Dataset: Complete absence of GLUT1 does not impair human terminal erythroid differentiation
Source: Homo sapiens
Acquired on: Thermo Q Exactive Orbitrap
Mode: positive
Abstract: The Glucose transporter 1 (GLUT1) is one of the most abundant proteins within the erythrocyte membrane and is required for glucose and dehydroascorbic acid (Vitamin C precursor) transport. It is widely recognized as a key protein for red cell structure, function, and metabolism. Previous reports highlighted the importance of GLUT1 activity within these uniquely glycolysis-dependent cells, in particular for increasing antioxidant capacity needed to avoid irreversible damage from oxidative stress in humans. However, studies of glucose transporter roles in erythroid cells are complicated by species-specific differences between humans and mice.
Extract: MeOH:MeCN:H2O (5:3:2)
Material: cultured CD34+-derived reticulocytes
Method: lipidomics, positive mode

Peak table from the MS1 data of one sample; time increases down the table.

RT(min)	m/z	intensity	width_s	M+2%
1.91	461.359	4.4e4	8	-
1.91	350.326	2.5e4	8	-
1.91	251.185	2.3e4	60	-
1.93	678.433	1.9e5	4	-
1.93	496.376	1.8e5	5	-
1.93	634.444	1.3e5	8	-
1.93	584.472	1.2e5	9	-
1.93	634.406	9.6e4	10	-
1.93	420.332	8.9e4	13	-
1.93	374.378	4.7e4	5	-
1.93	171.138	4.6e4	57	-
1.93	618.376	4.5e4	7	-
1.93	716.447	2.9e4	7	-
1.93	389.268	2.9e4	5	-
1.93	237.185	2.8e4	116	-
1.93	153.102	2.5e4	90	-
1.96	540.447	1.7e5	9	-
1.96	399.325	1.4e5	6	-
1.96	417.336	9.1e4	13	-
1.98	636.387	1.9e5	5	-
1.98	636.458	7.0e4	10	-
1.98	355.285	3.8e4	23	-
1.98	517.348	2.4e4	6	-
2.00	794.553	1.3e5	9	-
2.00	430.389	1.1e5	5	-
2.00	497.395	1.1e5	4	-
2.00	788.509	9.7e4	5	-
2.00	295.226	8.1e4	5	-
2.00	676.417	6.8e4	9	-
2.00	878.537	5.8e4	8	-
2.00	804.537	5.6e4	17	-
2.00	590.382	4.8e4	6	-
2.00	251.200	4.5e4	149	-
2.00	134.118	3.6e4	131	-
2.00	981.278	3.6e4	109	-
2.00	1116.242	3.5e4	98	-
2.00	493.362	3.4e4	13	-
2.00	473.322	3.0e4	5	-
2.00	297.279	2.8e4	10	-
2.00	221.123	2.7e4	8	-
2.02	690.469	1.6e5	5	-
2.02	848.563	1.6e5	8	-
2.02	408.368	1.4e5	6	-
2.02	452.313	1.3e5	5	-
2.02	636.422	1.2e5	5	-
2.02	439.341	1.1e5	5	-
2.02	501.332	9.5e4	9	-
2.02	353.341	6.1e4	10	-
2.02	648.458	6.1e4	5	-
2.02	567.346	6.0e4	10	-
2.02	454.329	5.9e4	5	-
2.02	890.573	4.5e4	20	-
2.02	820.566	4.5e4	22	-
2.02	982.276	3.7e4	23	-
2.02	984.231	3.2e4	6	-
2.02	822.546	3.2e4	6	-
2.02	419.315	3.1e4	39	-
2.02	218.070	2.9e4	95	-
2.02	986.233	2.7e4	13	-
2.02	158.154	2.4e4	25	-
2.02	221.117	2.2e4	20	-
2.04	370.368	1.6e5	4	-
2.04	219.174	1.2e5	5	-
2.04	718.464	1.1e5	8	-
2.04	163.111	9.0e4	5	-
2.04	391.341	8.1e4	6	-
2.04	846.547	7.8e4	13	-
2.04	876.523	7.1e4	6	-
2.04	714.476	6.7e4	6	-
2.04	829.541	4.4e4	17	-
2.04	278.179	3.8e4	116	-
2.04	341.174	3.5e4	30	-
2.04	410.302	3.0e4	8	-
2.04	1178.206	2.8e4	12	-
2.04	702.469	2.6e4	17	-
2.06	376.318	9.2e4	7	-
2.06	734.496	8.0e4	6	-
2.06	385.378	5.9e4	5	-
2.06	319.299	5.7e4	5	-
2.06	688.455	4.8e4	10	-
2.06	212.201	4.3e4	5	-
2.06	918.604	4.1e4	17	-
2.06	700.453	4.0e4	8	-
2.09	431.068	1.9e5	6	-
2.09	900.594	1.0e5	13	-
2.09	355.070	7.9e4	12	-
2.09	431.275	5.8e4	14	-
2.11	282.279	1.3e5	5	-
2.11	313.273	1.1e5	14	-
2.11	353.266	7.8e4	5	-
2.11	852.591	4.0e4	14	-
2.11	864.594	3.4e4	10	-
2.13	636.423	1.4e5	8	-
2.13	552.367	7.2e4	4	-
2.13	349.237	4.7e4	8	-
2.13	176.983	2.6e4	20	-
2.15	717.553	1.3e5	5	-
2.15	860.528	1.1e5	14	-
2.15	703.538	1.0e5	5	-
2.15	580.397	9.7e4	7	-
2.15	858.513	9.1e4	7	-
2.15	660.423	4.5e4	20	-
2.15	265.252	2.6e4	10	-
2.15	474.268	2.6e4	9	-
2.15	985.235	2.4e4	27	-
2.17	715.538	1.4e5	7	-
2.17	892.589	1.0e5	12	-
2.17	606.413	5.8e4	11	-
2.17	875.583	5.4e4	22	-
2.17	372.347	2.2e4	5	-
2.19	399.326	1.4e5	10	-
2.19	776.542	1.1e5	10	-
2.19	445.120	1.1e5	7	-
2.19	786.527	9.5e4	8	-
2.19	704.485	7.6e4	8	-
2.19	920.621	7.0e4	9	-
2.19	337.273	5.6e4	9	-
2.19	539.478	4.1e4	8	-
2.19	658.407	3.4e4	5	-
2.19	898.579	2.3e4	9	-
2.22	772.515	1.8e5	7	-
2.22	706.501	1.6e5	7	-
2.22	459.268	5.9e4	13	-
2.22	517.317	4.7e4	5	-
2.22	888.559	3.1e4	8	-
2.22	325.310	2.3e4	12	-
2.22	489.281	2.3e4	9	-
2.22	429.260	2.0e4	8	-
2.22	260.080	1.9e4	7	-
2.24	270.279	2.0e5	5	-
2.24	340.394	1.1e5	5	-
2.24	627.461	9.4e4	4	-
2.24	718.501	9.3e4	7	-
2.24	872.564	6.6e4	12	-
2.24	902.610	6.2e4	14	-
2.24	816.537	5.9e4	7	-
2.24	385.234	4.4e4	10	-
2.24	421.306	4.0e4	7	-
2.24	844.568	3.9e4	20	-
2.24	204.113	2.2e4	20	-
2.24	283.175	2.2e4	13	-
2.26	328.321	1.7e5	8	-
2.26	463.378	1.3e5	7	-
2.26	856.569	1.2e5	25	-
2.26	578.417	1.1e5	7	-
2.26	620.428	1.1e5	7	-
2.26	874.579	1.0e5	21	-
2.26	228.196	8.7e4	7	-
2.26	173.096	2.0e4	12	-
2.28	413.341	1.3e5	4	-
2.28	395.388	8.5e4	5	-
2.28	314.341	7.7e4	5	-
2.28	832.531	4.3e4	7	-
2.28	209.153	3.2e4	120	-
2.30	845.537	4.8e4	13	-
2.30	842.518	3.7e4	10	-
2.30	147.157	2.3e4	16	-
2.30	339.326	2.3e4	8	-
2.33	848.610	1.5e5	5	-
2.33	774.526	6.2e4	16	-
2.33	748.511	5.8e4	5	-
2.33	850.617	5.5e4	5	-
2.33	381.167	4.8e4	14	-
2.33	491.296	3.4e4	20	-
2.33	216.028	3.3e4	91	-
2.33	251.185	2.7e4	22	-
2.35	874.625	1.9e5	5	-
2.35	688.454	1.9e5	4	-
2.35	310.310	1.6e5	7	-
2.35	846.590	1.4e5	5	-
2.35	483.271	7.6e4	8	-
2.35	423.214	7.0e4	8	-
2.35	745.585	6.3e4	10	-
2.35	904.626	5.0e4	16	-
2.35	826.556	4.7e4	6	-
2.35	445.233	4.7e4	74	-
2.35	433.254	4.1e4	47	-
2.35	447.270	4.1e4	16	-
2.35	715.488	3.6e4	5	-
2.35	489.225	3.4e4	13	-
2.35	377.228	3.3e4	27	-
2.35	267.159	3.3e4	30	-
2.35	211.133	3.2e4	110	-
2.35	421.255	2.9e4	7	-
2.35	183.010	2.8e4	25	-
2.35	263.159	2.7e4	21	-
2.35	445.291	2.6e4	22	-
2.35	335.125	2.3e4	7	-
2.35	309.227	2.1e4	18	-
2.37	743.569	7.8e4	5	-
2.37	857.573	6.7e4	20	-
2.37	744.517	5.3e4	16	-
2.37	468.389	3.5e4	17	-
2.37	399.228	3.4e4	20	-
2.37	435.270	3.2e4	22	-
2.37	279.148	3.0e4	56	-
2.37	373.233	2.8e4	21	-
2.37	139.075	2.4e4	18	-
2.39	449.361	1.4e5	5	-
2.39	951.534	1.2e5	8	-
2.39	634.444	7.5e4	9	-
2.39	459.306	4.8e4	7	-
2.39	796.511	3.5e4	8	-
2.41	336.326	1.3e5	8	-
2.41	308.279	7.7e4	4	-
2.41	884.600	7.0e4	17	-
2.43	754.500	1.9e5	5	-
2.43	464.372	1.8e5	5	-
2.43	746.531	1.7e5	8	-
2.43	843.656	1.3e5	6	-
2.43	139.039	1.1e5	5	-
2.43	730.536	1.0e5	12	-
2.43	814.521	7.8e4	9	-
2.43	311.294	5.7e4	23	-
2.43	625.518	5.3e4	8	-
2.43	581.524	5.0e4	9	-
2.43	205.110	4.2e4	120	-
2.43	448.269	3.6e4	98	-
2.43	218.106	2.9e4	112	-
2.45	728.521	2.0e5	6	-
2.45	190.050	1.5e5	5	-
2.45	886.615	1.3e5	13	-
2.45	365.320	1.2e5	6	-
2.45	816.538	9.7e4	12	-
2.45	844.534	9.7e4	16	-
2.45	798.526	9.0e4	9	-
2.45	461.398	8.8e4	5	-
2.45	888.630	7.2e4	10	-
2.45	172.133	6.2e4	153	-
2.45	868.604	5.6e4	14	-
2.45	828.573	5.5e4	15	-
2.45	730.500	5.1e4	9	-
2.45	824.540	4.7e4	5	-
2.45	732.551	4.4e4	8	-
2.45	161.096	3.9e4	86	-
2.45	299.258	3.0e4	26	-
2.45	981.277	2.6e4	12	-
2.45	984.234	2.5e4	8	-
2.48	409.271	1.9e5	5	-
2.48	966.628	1.5e5	8	-
2.48	856.542	1.5e5	5	-
2.48	702.470	1.2e5	5	-
2.48	762.560	1.1e5	8	-
2.48	399.346	1.0e5	6	-
2.48	885.547	8.6e4	5	-
2.48	726.541	6.4e4	6	-
2.48	171.101	5.5e4	37	-
2.48	617.179	5.0e4	18	-
2.48	866.588	4.9e4	22	-
2.48	227.201	3.9e4	123	-
2.48	145.133	3.7e4	131	-
2.48	195.138	3.4e4	142	-
2.48	1118.240	3.3e4	36	-
2.48	179.107	3.3e4	43	-
2.48	223.169	3.1e4	42	-
2.48	1116.241	3.0e4	9	-
2.48	193.122	2.9e4	35	-
2.48	213.148	2.9e4	107	-
2.50	953.549	7.4e4	8	-
2.52	748.547	1.6e5	13	-
2.52	822.562	1.5e5	22	-
2.52	843.592	1.3e5	19	-
2.52	405.300	8.8e4	6	-
2.52	437.435	8.3e4	5	-
2.52	875.629	6.9e4	5	-
2.52	881.521	6.4e4	5	-
2.52	801.545	5.1e4	19	-
2.52	856.614	3.8e4	8	-
2.54	756.516	1.0e5	19	-
2.54	740.558	8.5e4	5	-
2.54	705.554	7.9e4	6	-
2.54	780.552	6.9e4	9	-
2.54	989.644	5.9e4	9	-
2.54	829.540	5.0e4	18	-
2.56	734.532	1.9e5	9	-
2.56	396.394	1.8e5	6	-
2.56	361.273	1.7e5	9	-
2.56	732.516	1.5e5	6	-
2.56	590.477	1.5e5	9	-
2.56	631.504	1.4e5	13	-
2.56	770.568	1.2e5	13	-
2.56	856.510	1.2e5	9	-
2.56	780.516	7.5e4	15	-
2.56	706.501	6.4e4	8	-
2.56	870.620	4.1e4	17	-
2.56	149.060	3.3e4	34	-
2.58	784.547	1.6e5	21	-
2.58	782.568	1.5e5	13	-
2.58	810.562	4.9e4	8	-
2.58	137.096	2.6e4	102	-
2.61	441.297	1.4e5	6	-
2.63	463.378	1.5e5	5	-
2.63	771.515	1.2e5	8	-
2.63	974.655	1.1e5	5	-
2.63	772.583	8.0e4	8	-
2.63	858.525	7.2e4	14	-
2.63	726.505	5.7e4	9	-
2.63	275.164	5.5e4	5	-
2.63	517.312	3.0e4	15	-
2.65	339.289	2.0e5	10	-
2.65	249.253	1.7e5	35	-
2.65	445.367	1.4e5	8	-
2.65	722.509	9.8e4	10	-
2.65	859.530	8.1e4	8	-
2.65	263.269	8.0e4	26	-
2.65	791.597	7.4e4	8	-
2.65	796.512	7.3e4	6	-
2.65	623.571	5.9e4	6	-
2.65	233.149	4.6e4	144	-
2.65	765.525	4.5e4	15	-
2.65	245.186	4.3e4	98	-
2.65	463.301	3.1e4	9	-
2.67	717.553	1.9e5	5	-
2.67	962.705	1.3e5	5	-
2.67	1045.669	9.7e4	4	-
2.67	748.523	8.4e4	13	-
2.67	265.143	3.4e4	19	-
2.67	445.290	3.3e4	12	-
2.67	478.281	2.6e4	12	-
2.67	401.264	2.6e4	14	-
2.69	491.384	1.7e5	5	-
2.69	575.503	1.6e5	5	-
2.69	752.521	1.5e5	8	-
2.69	415.243	3.5e4	43	-
2.69	421.254	3.2e4	17	-
2.71	786.598	1.9e5	14	-
2.71	788.615	1.3e5	6	-
2.71	829.676	7.9e4	10	-
2.71	830.625	7.5e4	9	-
2.71	489.280	4.2e4	14	-
2.71	570.456	4.1e4	18	-
2.73	760.512	1.3e5	6	-
2.73	261.180	5.1e4	62	-
2.73	150.128	3.9e4	91	-
2.73	225.160	3.3e4	74	-
2.73	182.190	3.2e4	17	-
2.76	767.539	1.4e5	8	-
2.78	707.453	1.4e5	5	-
2.78	721.584	1.3e5	4	-
2.78	827.661	1.1e5	12	-
2.78	692.519	1.1e5	11	-
2.78	884.647	7.6e4	9	-
2.78	769.607	7.6e4	9	-
2.78	726.541	7.6e4	5	-
2.78	749.528	5.6e4	9	-
2.78	417.259	5.1e4	58	-
2.78	403.244	4.6e4	21	-
2.78	435.270	3.8e4	18	-
2.78	183.101	3.8e4	94	-
2.80	771.623	2.0e5	9	-
2.80	425.362	1.3e5	8	-
2.80	483.415	1.3e5	6	-
2.80	459.285	1.1e5	18	-
2.80	665.619	7.2e4	6	-
2.80	274.274	4.0e4	14	-
2.80	237.185	3.9e4	23	-
2.80	377.228	3.1e4	19	-
2.82	792.575	1.5e5	6	-
2.82	461.361	6.4e4	6	-
2.82	170.154	3.7e4	15	-
2.82	181.170	3.1e4	18	-
2.84	801.648	9.2e4	8	-
2.84	1265.815	6.4e4	6	-
2.84	163.075	4.3e4	119	-
2.86	194.118	4.6e4	143	-
2.88	399.177	1.6e5	5	-
2.88	688.491	1.4e5	5	-
2.88	916.657	1.1e5	9	-
2.88	753.612	1.1e5	11	-
2.88	355.069	1.0e5	15	-
2.88	703.212	8.9e4	20	-
2.88	255.232	6.3e4	144	-
2.90	259.169	1.5e5	10	-
2.90	185.076	1.2e5	19	-
2.92	185.057	5.4e4	11	-
2.94	847.540	1.4e5	6	-
2.94	1255.832	7.5e4	9	-
2.97	196.143	1.4e5	5	-
2.97	159.033	1.1e5	40	-
2.97	901.695	9.4e4	5	-
2.99	341.108	1.8e5	5	-
2.99	736.526	1.4e5	5	-
2.99	807.634	1.4e5	5	-
2.99	183.010	5.7e4	57	-
3.01	629.194	6.1e4	17	-
3.03	482.405	5.7e4	61	-
3.03	157.974	5.4e4	50	-
3.05	896.681	1.6e5	6	-
3.05	158.972	1.0e5	48	-
3.05	804.585	8.8e4	5	-
3.05	200.096	5.7e4	35	-
3.07	721.590	1.9e5	10	-
3.07	341.304	9.5e4	9	-
3.09	801.616	1.7e5	4	-
3.09	238.061	3.2e4	56	-
3.11	611.539	1.7e5	6	-
3.11	361.273	1.4e5	10	-
3.11	459.285	5.9e4	9	-
3.11	689.557	4.3e4	9	-
3.11	158.011	4.3e4	44	-
